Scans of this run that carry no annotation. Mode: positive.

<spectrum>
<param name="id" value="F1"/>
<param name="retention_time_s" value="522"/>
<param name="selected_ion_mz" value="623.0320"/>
<ions>
<peak mz="289.9413" intensity="8"/>
<peak mz="291.9388" intensity="5"/>
<peak mz="331.9534" intensity="8"/>
<peak mz="351.9590" intensity="7"/>
<peak mz="373.9646" intensity="6"/>
<peak mz="393.9698" intensity="24"/>
<peak mz="395.9642" intensity="5"/>
<peak mz="413.9768" intensity="14"/>
<peak mz="415.9711" intensity="13"/>
<peak mz="455.9856" intensity="14"/>
<peak mz="457.9853" intensity="5"/>
<peak mz="475.9921" intensity="23"/>
<peak mz="477.9877" intensity="34"/>
<peak mz="478.9861" intensity="5"/>
<peak mz="540.0064" intensity="100"/>
<peak mz="541.0074" intensity="12"/>
<peak mz="558.0154" intensity="31"/>
<peak mz="623.0313" intensity="85"/>
</ions>
</spectrum>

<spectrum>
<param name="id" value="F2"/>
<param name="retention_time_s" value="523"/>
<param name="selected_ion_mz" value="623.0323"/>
<ions>
<peak mz="289.9412" intensity="9"/>
<peak mz="290.9305" intensity="8"/>
<peak mz="331.9518" intensity="11"/>
<peak mz="333.9445" intensity="6"/>
<peak mz="351.9588" intensity="8"/>
<peak mz="353.9562" intensity="7"/>
<peak mz="393.9689" intensity="26"/>
<peak mz="413.9769" intensity="18"/>
<peak mz="415.9722" intensity="14"/>
<peak mz="455.9861" intensity="21"/>
<peak mz="457.9797" intensity="9"/>
<peak mz="475.9926" intensity="20"/>
<peak mz="477.9885" intensity="43"/>
<peak mz="540.0051" intensity="100"/>
<peak mz="541.0095" intensity="11"/>
<peak mz="558.0165" intensity="33"/>
<peak mz="559.0233" intensity="7"/>
<peak mz="623.0335" intensity="86"/>
</ions>
</spectrum>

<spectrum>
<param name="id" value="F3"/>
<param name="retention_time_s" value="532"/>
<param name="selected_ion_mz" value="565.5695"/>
<ions>
<peak mz="199.1049" intensity="7"/>
<peak mz="230.1146" intensity="15"/>
<peak mz="245.1133" intensity="8"/>
<peak mz="281.2993" intensity="14"/>
<peak mz="282.2780" intensity="100"/>
<peak mz="283.2535" intensity="7"/>
<peak mz="283.2883" intensity="11"/>
<peak mz="299.3074" intensity="24"/>
<peak mz="300.3097" intensity="6"/>
<peak mz="309.3282" intensity="8"/>
<peak mz="310.3098" intensity="85"/>
<peak mz="311.3131" intensity="17"/>
<peak mz="327.3337" intensity="18"/>
<peak mz="342.1852" intensity="8"/>
<peak mz="381.1602" intensity="7"/>
<peak mz="434.1815" intensity="8"/>
<peak mz="455.2673" intensity="12"/>
<peak mz="519.2490" intensity="7"/>
</ions>
</spectrum>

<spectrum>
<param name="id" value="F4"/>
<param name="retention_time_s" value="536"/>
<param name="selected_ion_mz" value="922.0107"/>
<ions>
<peak mz="193.1316" intensity="5"/>
<peak mz="225.1198" intensity="6"/>
<peak mz="244.1347" intensity="7"/>
<peak mz="254.1311" intensity="5"/>
<peak mz="262.1203" intensity="5"/>
<peak mz="275.1224" intensity="6"/>
<peak mz="301.1406" intensity="7"/>
<peak mz="344.1836" intensity="7"/>
<peak mz="549.4792" intensity="7"/>
<peak mz="580.3109" intensity="9"/>
<peak mz="602.1852" intensity="7"/>
<peak mz="733.3404" intensity="5"/>
<peak mz="796.3004" intensity="6"/>
<peak mz="920.3706" intensity="6"/>
<peak mz="922.0132" intensity="100"/>
</ions>
</spectrum>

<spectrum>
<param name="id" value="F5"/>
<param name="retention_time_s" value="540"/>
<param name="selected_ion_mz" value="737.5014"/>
<ions>
<peak mz="118.0922" intensity="3"/>
<peak mz="144.0446" intensity="3"/>
<peak mz="155.0856" intensity="5"/>
<peak mz="171.0717" intensity="3"/>
<peak mz="175.0761" intensity="3"/>
<peak mz="189.0055" intensity="3"/>
<peak mz="212.0602" intensity="3"/>
<peak mz="229.1535" intensity="4"/>
<peak mz="245.1152" intensity="3"/>
<peak mz="284.1617" intensity="3"/>
<peak mz="326.2054" intensity="5"/>
<peak mz="364.1852" intensity="4"/>
<peak mz="395.1237" intensity="3"/>
<peak mz="437.1970" intensity="8"/>
<peak mz="655.2551" intensity="3"/>
<peak mz="735.3317" intensity="3"/>
<peak mz="735.3955" intensity="3"/>
<peak mz="737.5032" intensity="100"/>
</ions>
</spectrum>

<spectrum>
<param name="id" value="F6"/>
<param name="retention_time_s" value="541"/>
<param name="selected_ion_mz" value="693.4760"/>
<ions>
<peak mz="98.0626" intensity="1"/>
<peak mz="133.0855" intensity="1"/>
<peak mz="136.0789" intensity="1"/>
<peak mz="158.0662" intensity="1"/>
<peak mz="174.1319" intensity="1"/>
<peak mz="229.0454" intensity="1"/>
<peak mz="229.1544" intensity="1"/>
<peak mz="244.0933" intensity="1"/>
<peak mz="288.1727" intensity="1"/>
<peak mz="308.9697" intensity="1"/>
<peak mz="321.2523" intensity="1"/>
<peak mz="327.2069" intensity="1"/>
<peak mz="374.1767" intensity="1"/>
<peak mz="504.3054" intensity="1"/>
<peak mz="519.2468" intensity="1"/>
<peak mz="567.1812" intensity="1"/>
<peak mz="622.2045" intensity="1"/>
<peak mz="693.4766" intensity="100"/>
</ions>
</spectrum>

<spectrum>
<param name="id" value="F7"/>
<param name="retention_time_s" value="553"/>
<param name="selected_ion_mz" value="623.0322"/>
<ions>
<peak mz="289.9428" intensity="8"/>
<peak mz="291.9415" intensity="4"/>
<peak mz="292.9237" intensity="4"/>
<peak mz="331.9521" intensity="10"/>
<peak mz="351.9596" intensity="8"/>
<peak mz="353.9501" intensity="5"/>
<peak mz="393.9713" intensity="27"/>
<peak mz="413.9764" intensity="15"/>
<peak mz="415.9716" intensity="14"/>
<peak mz="455.9870" intensity="16"/>
<peak mz="457.9817" intensity="6"/>
<peak mz="475.9934" intensity="24"/>
<peak mz="477.9883" intensity="39"/>
<peak mz="540.0057" intensity="100"/>
<peak mz="541.0057" intensity="11"/>
<peak mz="558.0152" intensity="36"/>
<peak mz="559.0195" intensity="4"/>
<peak mz="623.0310" intensity="97"/>
</ions>
</spectrum>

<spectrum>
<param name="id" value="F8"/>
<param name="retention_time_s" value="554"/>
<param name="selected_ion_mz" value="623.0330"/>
<ions>
<peak mz="289.9384" intensity="7"/>
<peak mz="329.9588" intensity="6"/>
<peak mz="331.9509" intensity="12"/>
<peak mz="351.9577" intensity="8"/>
<peak mz="353.9545" intensity="8"/>
<peak mz="393.9691" intensity="23"/>
<peak mz="413.9775" intensity="14"/>
<peak mz="415.9716" intensity="19"/>
<peak mz="455.9853" intensity="19"/>
<peak mz="475.9920" intensity="26"/>
<peak mz="477.9903" intensity="44"/>
<peak mz="478.9858" intensity="6"/>
<peak mz="493.9998" intensity="6"/>
<peak mz="540.0045" intensity="99"/>
<peak mz="541.0057" intensity="14"/>
<peak mz="558.0148" intensity="35"/>
<peak mz="559.0162" intensity="6"/>
<peak mz="623.0324" intensity="100"/>
</ions>
</spectrum>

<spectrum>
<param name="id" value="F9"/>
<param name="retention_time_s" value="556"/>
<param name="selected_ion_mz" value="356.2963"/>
<ions>
<peak mz="96.9983" intensity="35"/>
<peak mz="103.0228" intensity="28"/>
<peak mz="119.0509" intensity="85"/>
<peak mz="133.0674" intensity="47"/>
<peak mz="134.0753" intensity="28"/>
<peak mz="145.0951" intensity="28"/>
<peak mz="147.0840" intensity="100"/>
<peak mz="149.0706" intensity="49"/>
<peak mz="151.0780" intensity="35"/>
<peak mz="155.0674" intensity="36"/>
<peak mz="161.0950" intensity="29"/>
<peak mz="169.0964" intensity="42"/>
<peak mz="179.1140" intensity="26"/>
<peak mz="197.1192" intensity="35"/>
<peak mz="213.1586" intensity="28"/>
<peak mz="244.1305" intensity="59"/>
<peak mz="311.0167" intensity="28"/>
<peak mz="314.1183" intensity="41"/>
</ions>
</spectrum>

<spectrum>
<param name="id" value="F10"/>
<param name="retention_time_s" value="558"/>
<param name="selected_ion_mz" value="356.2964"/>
<ions>
<peak mz="111.0673" intensity="32"/>
<peak mz="119.0535" intensity="100"/>
<peak mz="130.0735" intensity="49"/>
<peak mz="135.0646" intensity="28"/>
<peak mz="137.0664" intensity="31"/>
<peak mz="137.1370" intensity="29"/>
<peak mz="143.0538" intensity="27"/>
<peak mz="147.0797" intensity="79"/>
<peak mz="149.0620" intensity="66"/>
<peak mz="150.0701" intensity="28"/>
<peak mz="151.0817" intensity="37"/>
<peak mz="162.1051" intensity="29"/>
<peak mz="175.0794" intensity="31"/>
<peak mz="191.0809" intensity="29"/>
<peak mz="213.1579" intensity="42"/>
<peak mz="217.1596" intensity="41"/>
<peak mz="241.1591" intensity="39"/>
<peak mz="315.2702" intensity="28"/>
</ions>
</spectrum>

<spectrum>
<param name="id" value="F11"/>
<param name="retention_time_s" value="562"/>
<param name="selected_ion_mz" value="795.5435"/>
<ions>
<peak mz="170.0553" intensity="4"/>
<peak mz="211.1427" intensity="4"/>
<peak mz="215.0002" intensity="3"/>
<peak mz="229.1562" intensity="8"/>
<peak mz="241.1311" intensity="3"/>
<peak mz="284.1040" intensity="5"/>
<peak mz="316.1248" intensity="3"/>
<peak mz="323.0402" intensity="3"/>
<peak mz="375.1405" intensity="3"/>
<peak mz="389.1289" intensity="5"/>
<peak mz="437.1724" intensity="3"/>
<peak mz="437.2179" intensity="4"/>
<peak mz="468.1606" intensity="3"/>
<peak mz="572.1955" intensity="3"/>
<peak mz="653.2455" intensity="4"/>
<peak mz="757.5280" intensity="5"/>
<peak mz="793.4244" intensity="3"/>
<peak mz="795.5438" intensity="100"/>
</ions>
</spectrum>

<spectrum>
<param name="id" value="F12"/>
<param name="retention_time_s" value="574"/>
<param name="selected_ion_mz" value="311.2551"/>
<ions>
<peak mz="109.1184" intensity="5"/>
<peak mz="122.0548" intensity="7"/>
<peak mz="130.0655" intensity="10"/>
<peak mz="135.0460" intensity="5"/>
<peak mz="153.1039" intensity="6"/>
<peak mz="154.0976" intensity="5"/>
<peak mz="177.0425" intensity="6"/>
<peak mz="197.0484" intensity="5"/>
<peak mz="202.0542" intensity="6"/>
<peak mz="209.1266" intensity="6"/>
<peak mz="226.1521" intensity="5"/>
<peak mz="236.0910" intensity="5"/>
<peak mz="266.1504" intensity="5"/>
<peak mz="269.1245" intensity="6"/>
<peak mz="309.1854" intensity="6"/>
<peak mz="311.2538" intensity="100"/>
</ions>
</spectrum>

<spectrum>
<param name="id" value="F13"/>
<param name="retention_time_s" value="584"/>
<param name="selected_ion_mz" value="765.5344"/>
<ions>
<peak mz="260.1199" intensity="1"/>
<peak mz="271.0001" intensity="1"/>
<peak mz="276.0768" intensity="2"/>
<peak mz="343.2160" intensity="2"/>
<peak mz="382.1772" intensity="1"/>
<peak mz="404.1834" intensity="2"/>
<peak mz="431.1502" intensity="2"/>
<peak mz="437.1682" intensity="2"/>
<peak mz="438.2002" intensity="1"/>
<peak mz="493.2448" intensity="2"/>
<peak mz="763.2457" intensity="2"/>
<peak mz="763.4007" intensity="2"/>
<peak mz="765.5347" intensity="100"/>
</ions>
</spectrum>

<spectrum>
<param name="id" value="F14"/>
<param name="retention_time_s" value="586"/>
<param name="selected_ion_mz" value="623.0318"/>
<ions>
<peak mz="287.9472" intensity="5"/>
<peak mz="289.9407" intensity="7"/>
<peak mz="329.9574" intensity="5"/>
<peak mz="331.9547" intensity="10"/>
<peak mz="333.9486" intensity="5"/>
<peak mz="351.9606" intensity="10"/>
<peak mz="393.9717" intensity="22"/>
<peak mz="413.9777" intensity="15"/>
<peak mz="415.9718" intensity="13"/>
<peak mz="455.9894" intensity="16"/>
<peak mz="457.9846" intensity="5"/>
<peak mz="475.9928" intensity="22"/>
<peak mz="477.9896" intensity="36"/>
<peak mz="540.0072" intensity="100"/>
<peak mz="541.0114" intensity="11"/>
<peak mz="558.0197" intensity="36"/>
<peak mz="559.0193" intensity="7"/>
<peak mz="623.0317" intensity="99"/>
</ions>
</spectrum>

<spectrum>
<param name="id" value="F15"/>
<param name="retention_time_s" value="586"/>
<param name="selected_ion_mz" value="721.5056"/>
<ions>
<peak mz="155.0826" intensity="1"/>
<peak mz="177.1103" intensity="1"/>
<peak mz="211.1498" intensity="1"/>
<peak mz="232.9956" intensity="1"/>
<peak mz="245.1114" intensity="1"/>
<peak mz="254.9928" intensity="1"/>
<peak mz="377.1419" intensity="1"/>
<peak mz="395.2559" intensity="1"/>
<peak mz="397.2380" intensity="1"/>
<peak mz="437.1993" intensity="1"/>
<peak mz="468.1634" intensity="1"/>
<peak mz="484.2289" intensity="1"/>
<peak mz="487.1931" intensity="1"/>
<peak mz="525.3150" intensity="1"/>
<peak mz="547.3552" intensity="1"/>
<peak mz="675.2849" intensity="1"/>
<peak mz="719.3360" intensity="1"/>
<peak mz="721.5080" intensity="100"/>
</ions>
</spectrum>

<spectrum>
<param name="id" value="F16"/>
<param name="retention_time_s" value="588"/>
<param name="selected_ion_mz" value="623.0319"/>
<ions>
<peak mz="245.9363" intensity="5"/>
<peak mz="289.9392" intensity="7"/>
<peak mz="291.9388" intensity="5"/>
<peak mz="331.9539" intensity="12"/>
<peak mz="351.9577" intensity="9"/>
<peak mz="353.9552" intensity="6"/>
<peak mz="373.9649" intensity="5"/>
<peak mz="393.9709" intensity="23"/>
<peak mz="413.9817" intensity="13"/>
<peak mz="415.9726" intensity="11"/>
<peak mz="455.9892" intensity="19"/>
<peak mz="457.9829" intensity="7"/>
<peak mz="475.9944" intensity="19"/>
<peak mz="477.9894" intensity="42"/>
<peak mz="540.0060" intensity="95"/>
<peak mz="541.0108" intensity="11"/>
<peak mz="558.0187" intensity="34"/>
<peak mz="623.0327" intensity="100"/>
</ions>
</spectrum>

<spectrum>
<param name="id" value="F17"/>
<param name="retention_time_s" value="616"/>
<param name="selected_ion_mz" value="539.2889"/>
<ions>
<peak mz="256.2638" intensity="24"/>
<peak mz="260.0724" intensity="6"/>
<peak mz="281.3070" intensity="6"/>
<peak mz="282.2803" intensity="100"/>
<peak mz="283.2736" intensity="34"/>
<peak mz="284.2930" intensity="16"/>
<peak mz="299.3033" intensity="22"/>
<peak mz="310.1059" intensity="5"/>
<peak mz="310.1346" intensity="6"/>
<peak mz="311.2884" intensity="14"/>
<peak mz="312.2892" intensity="5"/>
<peak mz="384.1602" intensity="5"/>
<peak mz="385.3060" intensity="5"/>
<peak mz="482.1099" intensity="5"/>
<peak mz="499.2708" intensity="8"/>
<peak mz="537.2512" intensity="5"/>
<peak mz="537.3394" intensity="7"/>
<peak mz="539.2846" intensity="28"/>
</ions>
</spectrum>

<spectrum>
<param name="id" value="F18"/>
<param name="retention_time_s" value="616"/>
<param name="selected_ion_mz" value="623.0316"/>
<ions>
<peak mz="269.9359" intensity="7"/>
<peak mz="289.9431" intensity="8"/>
<peak mz="291.9373" intensity="8"/>
<peak mz="329.9616" intensity="9"/>
<peak mz="331.9546" intensity="12"/>
<peak mz="351.9601" intensity="10"/>
<peak mz="393.9680" intensity="22"/>
<peak mz="395.9680" intensity="7"/>
<peak mz="413.9776" intensity="21"/>
<peak mz="415.9715" intensity="15"/>
<peak mz="455.9875" intensity="24"/>
<peak mz="457.9824" intensity="10"/>
<peak mz="475.9884" intensity="25"/>
<peak mz="477.9878" intensity="51"/>
<peak mz="540.0068" intensity="100"/>
<peak mz="541.0074" intensity="11"/>
<peak mz="558.0170" intensity="41"/>
<peak mz="623.0336" intensity="91"/>
</ions>
</spectrum>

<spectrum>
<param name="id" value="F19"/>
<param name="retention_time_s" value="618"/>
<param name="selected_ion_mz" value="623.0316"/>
<ions>
<peak mz="289.9403" intensity="6"/>
<peak mz="290.9272" intensity="5"/>
<peak mz="309.9528" intensity="6"/>
<peak mz="329.9594" intensity="5"/>
<peak mz="331.9513" intensity="12"/>
<peak mz="351.9615" intensity="9"/>
<peak mz="373.9658" intensity="6"/>
<peak mz="393.9706" intensity="20"/>
<peak mz="413.9756" intensity="15"/>
<peak mz="415.9730" intensity="17"/>
<peak mz="455.9828" intensity="21"/>
<peak mz="475.9938" intensity="25"/>
<peak mz="477.9892" intensity="44"/>
<peak mz="478.9854" intensity="7"/>
<peak mz="540.0060" intensity="100"/>
<peak mz="541.0073" intensity="13"/>
<peak mz="558.0151" intensity="33"/>
<peak mz="623.0299" intensity="96"/>
</ions>
</spectrum>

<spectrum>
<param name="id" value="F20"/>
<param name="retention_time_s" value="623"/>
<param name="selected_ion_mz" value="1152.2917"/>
<ions>
<peak mz="239.0966" intensity="20"/>
<peak mz="299.0626" intensity="44"/>
<peak mz="300.0586" intensity="24"/>
<peak mz="355.0689" intensity="100"/>
<peak mz="356.0726" intensity="57"/>
<peak mz="357.0673" intensity="59"/>
<peak mz="359.0277" intensity="41"/>
<peak mz="360.0271" intensity="33"/>
<peak mz="371.1003" intensity="70"/>
<peak mz="372.0999" intensity="39"/>
<peak mz="373.0916" intensity="32"/>
<peak mz="374.0893" intensity="18"/>
<peak mz="375.0896" intensity="20"/>
<peak mz="429.0893" intensity="26"/>
<peak mz="431.0872" intensity="36"/>
<peak mz="445.1216" intensity="19"/>
<peak mz="447.1127" intensity="20"/>
<peak mz="1152.2886" intensity="69"/>
</ions>
</spectrum>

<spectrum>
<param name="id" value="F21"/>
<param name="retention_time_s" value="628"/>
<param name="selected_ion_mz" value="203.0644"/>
<ions>
<peak mz="119.0623" intensity="8"/>
<peak mz="121.0790" intensity="5"/>
<peak mz="143.0334" intensity="6"/>
<peak mz="145.0912" intensity="14"/>
<peak mz="159.0912" intensity="6"/>
<peak mz="162.1091" intensity="5"/>
<peak mz="163.0311" intensity="12"/>
<peak mz="170.0857" intensity="8"/>
<peak mz="188.0389" intensity="9"/>
<peak mz="203.0652" intensity="100"/>
</ions>
</spectrum>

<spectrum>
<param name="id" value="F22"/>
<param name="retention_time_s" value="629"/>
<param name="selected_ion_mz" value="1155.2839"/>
<ions>
<peak mz="223.0633" intensity="9"/>
<peak mz="225.0574" intensity="11"/>
<peak mz="299.0613" intensity="17"/>
<peak mz="301.0523" intensity="11"/>
<peak mz="355.0698" intensity="25"/>
<peak mz="357.0647" intensity="10"/>
<peak mz="358.0667" intensity="15"/>
<peak mz="359.0231" intensity="14"/>
<peak mz="359.0612" intensity="9"/>
<peak mz="372.1033" intensity="10"/>
<peak mz="373.0984" intensity="20"/>
<peak mz="375.0811" intensity="12"/>
<peak mz="431.0826" intensity="17"/>
<peak mz="447.1199" intensity="19"/>
<peak mz="1151.2922" intensity="45"/>
<peak mz="1152.2833" intensity="66"/>
<peak mz="1153.2794" intensity="100"/>
<peak mz="1155.2917" intensity="59"/>
</ions>
</spectrum>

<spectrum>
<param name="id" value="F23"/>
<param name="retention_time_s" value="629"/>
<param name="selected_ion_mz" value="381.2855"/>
<ions>
<peak mz="112.0789" intensity="15"/>
<peak mz="126.0961" intensity="10"/>
<peak mz="157.1381" intensity="13"/>
<peak mz="176.0539" intensity="9"/>
<peak mz="177.1069" intensity="7"/>
<peak mz="178.0882" intensity="8"/>
<peak mz="178.1193" intensity="8"/>
<peak mz="225.1639" intensity="14"/>
<peak mz="234.1160" intensity="26"/>
<peak mz="236.1370" intensity="8"/>
<peak mz="263.1427" intensity="16"/>
<peak mz="279.1677" intensity="17"/>
<peak mz="291.1697" intensity="59"/>
<peak mz="292.1679" intensity="12"/>
<peak mz="336.2274" intensity="40"/>
<peak mz="337.2291" intensity="14"/>
<peak mz="379.2865" intensity="12"/>
<peak mz="381.2844" intensity="100"/>
</ions>
</spectrum>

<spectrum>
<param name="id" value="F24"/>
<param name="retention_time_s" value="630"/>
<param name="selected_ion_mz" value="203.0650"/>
<ions>
<peak mz="103.0201" intensity="7"/>
<peak mz="109.0776" intensity="5"/>
<peak mz="119.0609" intensity="5"/>
<peak mz="123.0852" intensity="6"/>
<peak mz="134.0560" intensity="5"/>
<peak mz="134.0724" intensity="5"/>
<peak mz="138.0580" intensity="7"/>
<peak mz="156.1084" intensity="6"/>
<peak mz="156.1741" intensity="5"/>
<peak mz="170.0850" intensity="11"/>
<peak mz="171.1024" intensity="5"/>
<peak mz="185.0827" intensity="5"/>
<peak mz="188.0376" intensity="18"/>
<peak mz="190.0326" intensity="9"/>
<peak mz="203.0641" intensity="100"/>
</ions>
</spectrum>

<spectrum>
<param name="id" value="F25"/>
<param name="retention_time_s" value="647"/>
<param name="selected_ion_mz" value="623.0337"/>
<ions>
<peak mz="289.9427" intensity="10"/>
<peak mz="329.9543" intensity="8"/>
<peak mz="331.9494" intensity="18"/>
<peak mz="351.9594" intensity="11"/>
<peak mz="373.9616" intensity="9"/>
<peak mz="393.9744" intensity="29"/>
<peak mz="395.9662" intensity="12"/>
<peak mz="413.9772" intensity="19"/>
<peak mz="415.9692" intensity="19"/>
<peak mz="455.9922" intensity="23"/>
<peak mz="457.9810" intensity="9"/>
<peak mz="475.9904" intensity="35"/>
<peak mz="477.9876" intensity="46"/>
<peak mz="478.9799" intensity="8"/>
<peak mz="540.0063" intensity="97"/>
<peak mz="541.0148" intensity="11"/>
<peak mz="558.0125" intensity="40"/>
<peak mz="623.0352" intensity="100"/>
</ions>
</spectrum>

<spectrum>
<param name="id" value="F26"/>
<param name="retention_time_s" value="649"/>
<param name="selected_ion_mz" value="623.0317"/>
<ions>
<peak mz="125.9919" intensity="7"/>
<peak mz="287.9514" intensity="7"/>
<peak mz="289.9408" intensity="8"/>
<peak mz="291.9406" intensity="9"/>
<peak mz="329.9613" intensity="8"/>
<peak mz="331.9540" intensity="13"/>
<peak mz="351.9558" intensity="11"/>
<peak mz="393.9681" intensity="24"/>
<peak mz="413.9767" intensity="14"/>
<peak mz="415.9720" intensity="12"/>
<peak mz="455.9861" intensity="29"/>
<peak mz="457.9837" intensity="8"/>
<peak mz="475.9882" intensity="19"/>
<peak mz="477.9857" intensity="39"/>
<peak mz="540.0066" intensity="95"/>
<peak mz="541.0078" intensity="14"/>
<peak mz="558.0181" intensity="25"/>
<peak mz="623.0305" intensity="100"/>
</ions>
</spectrum>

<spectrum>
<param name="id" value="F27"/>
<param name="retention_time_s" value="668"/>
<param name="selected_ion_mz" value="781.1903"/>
<ions>
<peak mz="167.0553" intensity="12"/>
<peak mz="223.0644" intensity="7"/>
<peak mz="224.0635" intensity="9"/>
<peak mz="225.0459" intensity="14"/>
<peak mz="285.0039" intensity="7"/>
<peak mz="286.0093" intensity="8"/>
<peak mz="299.0665" intensity="8"/>
<peak mz="301.0534" intensity="10"/>
<peak mz="303.0213" intensity="7"/>
<peak mz="355.0720" intensity="18"/>
<peak mz="356.0712" intensity="10"/>
<peak mz="357.0565" intensity="10"/>
<peak mz="358.0780" intensity="7"/>
<peak mz="360.0257" intensity="7"/>
<peak mz="361.0323" intensity="10"/>
<peak mz="415.0359" intensity="7"/>
<peak mz="429.0947" intensity="11"/>
<peak mz="781.1838" intensity="100"/>
</ions>
</spectrum>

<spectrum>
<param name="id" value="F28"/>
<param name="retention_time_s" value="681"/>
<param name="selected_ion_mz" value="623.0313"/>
<ions>
<peak mz="245.9357" intensity="12"/>
<peak mz="269.9995" intensity="9"/>
<peak mz="290.9371" intensity="9"/>
<peak mz="331.9522" intensity="11"/>
<peak mz="351.9589" intensity="14"/>
<peak mz="393.9645" intensity="31"/>
<peak mz="411.9860" intensity="8"/>
<peak mz="413.9786" intensity="13"/>
<peak mz="455.9812" intensity="24"/>
<peak mz="457.9958" intensity="9"/>
<peak mz="475.9948" intensity="23"/>
<peak mz="477.9832" intensity="29"/>
<peak mz="540.0065" intensity="100"/>
<peak mz="541.0066" intensity="11"/>
<peak mz="558.0198" intensity="25"/>
<peak mz="580.2689" intensity="9"/>
<peak mz="621.4100" intensity="9"/>
<peak mz="623.0379" intensity="82"/>
</ions>
</spectrum>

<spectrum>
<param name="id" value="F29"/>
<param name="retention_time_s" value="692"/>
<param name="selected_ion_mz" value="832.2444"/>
<ions>
<peak mz="167.0561" intensity="33"/>
<peak mz="221.0820" intensity="10"/>
<peak mz="225.0414" intensity="27"/>
<peak mz="226.0441" intensity="9"/>
<peak mz="239.0931" intensity="63"/>
<peak mz="240.0962" intensity="12"/>
<peak mz="281.0488" intensity="13"/>
<peak mz="295.1012" intensity="9"/>
<peak mz="299.0595" intensity="68"/>
<peak mz="300.0647" intensity="29"/>
<peak mz="301.0604" intensity="13"/>
<peak mz="355.0715" intensity="100"/>
<peak mz="356.0716" intensity="40"/>
<peak mz="357.0591" intensity="11"/>
<peak mz="359.0322" intensity="20"/>
<peak mz="373.0772" intensity="19"/>
<peak mz="415.0358" intensity="17"/>
<peak mz="429.0951" intensity="13"/>
</ions>
</spectrum>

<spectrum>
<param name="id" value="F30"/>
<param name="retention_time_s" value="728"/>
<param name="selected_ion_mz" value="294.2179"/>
<ions>
<peak mz="96.0863" intensity="9"/>
<peak mz="114.1361" intensity="6"/>
<peak mz="125.0725" intensity="25"/>
<peak mz="137.0559" intensity="6"/>
<peak mz="137.0730" intensity="12"/>
<peak mz="165.0015" intensity="12"/>
<peak mz="193.1316" intensity="18"/>
<peak mz="209.1083" intensity="7"/>
<peak mz="221.1615" intensity="33"/>
<peak mz="222.1640" intensity="8"/>
<peak mz="237.1228" intensity="14"/>
<peak mz="239.1342" intensity="8"/>
<peak mz="240.1437" intensity="6"/>
<peak mz="247.1439" intensity="30"/>
<peak mz="249.1607" intensity="100"/>
<peak mz="250.1641" intensity="9"/>
<peak mz="292.2045" intensity="11"/>
<peak mz="294.2185" intensity="30"/>
</ions>
</spectrum>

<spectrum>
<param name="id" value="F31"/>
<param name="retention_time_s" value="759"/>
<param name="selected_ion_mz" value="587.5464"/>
<ions>
<peak mz="175.0354" intensity="18"/>
<peak mz="176.0704" intensity="5"/>
<peak mz="298.1297" intensity="5"/>
<peak mz="311.1479" intensity="6"/>
<peak mz="327.1538" intensity="7"/>
<peak mz="587.5527" intensity="100"/>
</ions>
</spectrum>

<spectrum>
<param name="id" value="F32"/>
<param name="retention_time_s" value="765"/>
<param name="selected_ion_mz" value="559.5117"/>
<ions>
<peak mz="131.0127" intensity="7"/>
<peak mz="135.0101" intensity="6"/>
<peak mz="156.0107" intensity="5"/>
<peak mz="165.0131" intensity="5"/>
<peak mz="175.0350" intensity="16"/>
<peak mz="176.0626" intensity="13"/>
<peak mz="199.0852" intensity="5"/>
<peak mz="210.0485" intensity="6"/>
<peak mz="252.0403" intensity="5"/>
<peak mz="338.0334" intensity="5"/>
<peak mz="351.0341" intensity="7"/>
<peak mz="354.9650" intensity="7"/>
<peak mz="405.1302" intensity="5"/>
<peak mz="492.9994" intensity="5"/>
<peak mz="518.9803" intensity="6"/>
<peak mz="559.5130" intensity="100"/>
</ions>
</spectrum>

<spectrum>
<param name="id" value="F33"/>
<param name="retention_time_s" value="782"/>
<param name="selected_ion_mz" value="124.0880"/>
<ions>
<peak mz="107.0585" intensity="15"/>
<peak mz="122.0836" intensity="5"/>
<peak mz="124.0875" intensity="100"/>
</ions>
</spectrum>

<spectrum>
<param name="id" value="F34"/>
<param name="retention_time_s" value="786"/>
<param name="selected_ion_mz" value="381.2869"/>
<ions>
<peak mz="112.0774" intensity="10"/>
<peak mz="126.0924" intensity="16"/>
<peak mz="178.0851" intensity="8"/>
<peak mz="180.1054" intensity="19"/>
<peak mz="182.1133" intensity="8"/>
<peak mz="206.1188" intensity="20"/>
<peak mz="225.1610" intensity="20"/>
<peak mz="234.1147" intensity="62"/>
<peak mz="236.1314" intensity="25"/>
<peak mz="250.9480" intensity="8"/>
<peak mz="263.1379" intensity="15"/>
<peak mz="279.1674" intensity="31"/>
<peak mz="291.1700" intensity="100"/>
<peak mz="292.1743" intensity="14"/>
<peak mz="293.1797" intensity="10"/>
<peak mz="336.2274" intensity="88"/>
<peak mz="337.2336" intensity="20"/>
<peak mz="381.2866" intensity="99"/>
</ions>
</spectrum>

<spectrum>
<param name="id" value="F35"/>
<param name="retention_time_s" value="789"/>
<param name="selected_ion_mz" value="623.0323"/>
<ions>
<peak mz="125.9933" intensity="5"/>
<peak mz="287.9476" intensity="4"/>
<peak mz="331.9529" intensity="9"/>
<peak mz="351.9575" intensity="9"/>
<peak mz="353.9576" intensity="5"/>
<peak mz="373.9608" intensity="7"/>
<peak mz="393.9689" intensity="22"/>
<peak mz="413.9756" intensity="17"/>
<peak mz="415.9691" intensity="13"/>
<peak mz="455.9884" intensity="23"/>
<peak mz="457.9807" intensity="6"/>
<peak mz="475.9932" intensity="28"/>
<peak mz="477.9896" intensity="35"/>
<peak mz="478.9901" intensity="5"/>
<peak mz="540.0050" intensity="100"/>
<peak mz="541.0082" intensity="16"/>
<peak mz="558.0167" intensity="36"/>
<peak mz="623.0317" intensity="89"/>
</ions>
</spectrum>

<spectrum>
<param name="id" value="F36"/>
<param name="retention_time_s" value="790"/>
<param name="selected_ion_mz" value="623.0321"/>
<ions>
<peak mz="269.9429" intensity="7"/>
<peak mz="287.9455" intensity="5"/>
<peak mz="289.9433" intensity="8"/>
<peak mz="331.9516" intensity="13"/>
<peak mz="351.9593" intensity="9"/>
<peak mz="393.9698" intensity="20"/>
<peak mz="395.9646" intensity="5"/>
<peak mz="413.9778" intensity="14"/>
<peak mz="415.9771" intensity="10"/>
<peak mz="455.9868" intensity="19"/>
<peak mz="457.9773" intensity="7"/>
<peak mz="475.9940" intensity="21"/>
<peak mz="477.9867" intensity="32"/>
<peak mz="478.9904" intensity="5"/>
<peak mz="540.0043" intensity="100"/>
<peak mz="541.0032" intensity="9"/>
<peak mz="558.0170" intensity="29"/>
<peak mz="623.0322" intensity="89"/>
</ions>
</spectrum>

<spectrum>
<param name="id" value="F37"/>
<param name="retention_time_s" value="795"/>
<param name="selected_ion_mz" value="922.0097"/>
<ions>
<peak mz="116.0707" intensity="5"/>
<peak mz="129.0968" intensity="5"/>
<peak mz="135.0048" intensity="9"/>
<peak mz="199.1046" intensity="5"/>
<peak mz="212.1381" intensity="6"/>
<peak mz="226.1156" intensity="7"/>
<peak mz="230.1050" intensity="5"/>
<peak mz="233.1309" intensity="5"/>
<peak mz="622.0292" intensity="11"/>
<peak mz="655.1907" intensity="5"/>
<peak mz="767.9617" intensity="4"/>
<peak mz="769.2492" intensity="5"/>
<peak mz="770.5700" intensity="6"/>
<peak mz="789.9925" intensity="4"/>
<peak mz="801.9456" intensity="5"/>
<peak mz="825.7170" intensity="5"/>
<peak mz="917.2614" intensity="5"/>
<peak mz="922.0118" intensity="100"/>
</ions>
</spectrum>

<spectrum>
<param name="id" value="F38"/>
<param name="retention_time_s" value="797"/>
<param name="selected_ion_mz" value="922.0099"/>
<ions>
<peak mz="135.0089" intensity="8"/>
<peak mz="143.1105" intensity="8"/>
<peak mz="157.0714" intensity="6"/>
<peak mz="229.1546" intensity="6"/>
<peak mz="244.1295" intensity="15"/>
<peak mz="274.0965" intensity="10"/>
<peak mz="350.1776" intensity="8"/>
<peak mz="361.1776" intensity="5"/>
<peak mz="596.7191" intensity="6"/>
<peak mz="626.0534" intensity="5"/>
<peak mz="626.9740" intensity="8"/>
<peak mz="635.4138" intensity="5"/>
<peak mz="697.5486" intensity="6"/>
<peak mz="734.6532" intensity="5"/>
<peak mz="852.2822" intensity="5"/>
<peak mz="888.0051" intensity="6"/>
<peak mz="905.9048" intensity="6"/>
<peak mz="922.0079" intensity="100"/>
</ions>
</spectrum>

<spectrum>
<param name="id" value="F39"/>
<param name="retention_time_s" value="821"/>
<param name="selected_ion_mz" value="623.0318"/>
<ions>
<peak mz="289.9452" intensity="8"/>
<peak mz="291.9373" intensity="4"/>
<peak mz="331.9512" intensity="11"/>
<peak mz="351.9572" intensity="8"/>
<peak mz="393.9685" intensity="23"/>
<peak mz="395.9650" intensity="5"/>
<peak mz="413.9760" intensity="12"/>
<peak mz="415.9724" intensity="13"/>
<peak mz="455.9854" intensity="20"/>
<peak mz="457.9847" intensity="5"/>
<peak mz="475.9929" intensity="24"/>
<peak mz="477.9893" intensity="34"/>
<peak mz="478.9859" intensity="4"/>
<peak mz="540.0061" intensity="100"/>
<peak mz="541.0101" intensity="9"/>
<peak mz="558.0179" intensity="31"/>
<peak mz="559.0185" intensity="5"/>
<peak mz="623.0325" intensity="91"/>
</ions>
</spectrum>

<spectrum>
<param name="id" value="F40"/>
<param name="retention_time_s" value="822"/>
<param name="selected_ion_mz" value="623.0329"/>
<ions>
<peak mz="125.9924" intensity="5"/>
<peak mz="289.9438" intensity="7"/>
<peak mz="331.9528" intensity="13"/>
<peak mz="351.9605" intensity="8"/>
<peak mz="353.9578" intensity="5"/>
<peak mz="393.9693" intensity="23"/>
<peak mz="413.9785" intensity="15"/>
<peak mz="415.9728" intensity="10"/>
<peak mz="455.9890" intensity="19"/>
<peak mz="457.9836" intensity="8"/>
<peak mz="475.9937" intensity="24"/>
<peak mz="477.9893" intensity="34"/>
<peak mz="478.9912" intensity="5"/>
<peak mz="540.0059" intensity="100"/>
<peak mz="541.0085" intensity="11"/>
<peak mz="558.0162" intensity="30"/>
<peak mz="559.0220" intensity="5"/>
<peak mz="623.0313" intensity="92"/>
</ions>
</spectrum>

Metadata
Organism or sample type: Staphylococcus aureus
Mass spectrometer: maXis
Study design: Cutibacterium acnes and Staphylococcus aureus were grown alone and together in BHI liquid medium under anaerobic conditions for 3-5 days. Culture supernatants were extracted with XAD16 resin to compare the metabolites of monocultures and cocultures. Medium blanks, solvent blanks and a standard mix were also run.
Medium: BHI liquid medium
Treatment: monoculture
Strain: JE2
Setting: anaerobic culture
Material: culture supernatant XAD16 extract
Method: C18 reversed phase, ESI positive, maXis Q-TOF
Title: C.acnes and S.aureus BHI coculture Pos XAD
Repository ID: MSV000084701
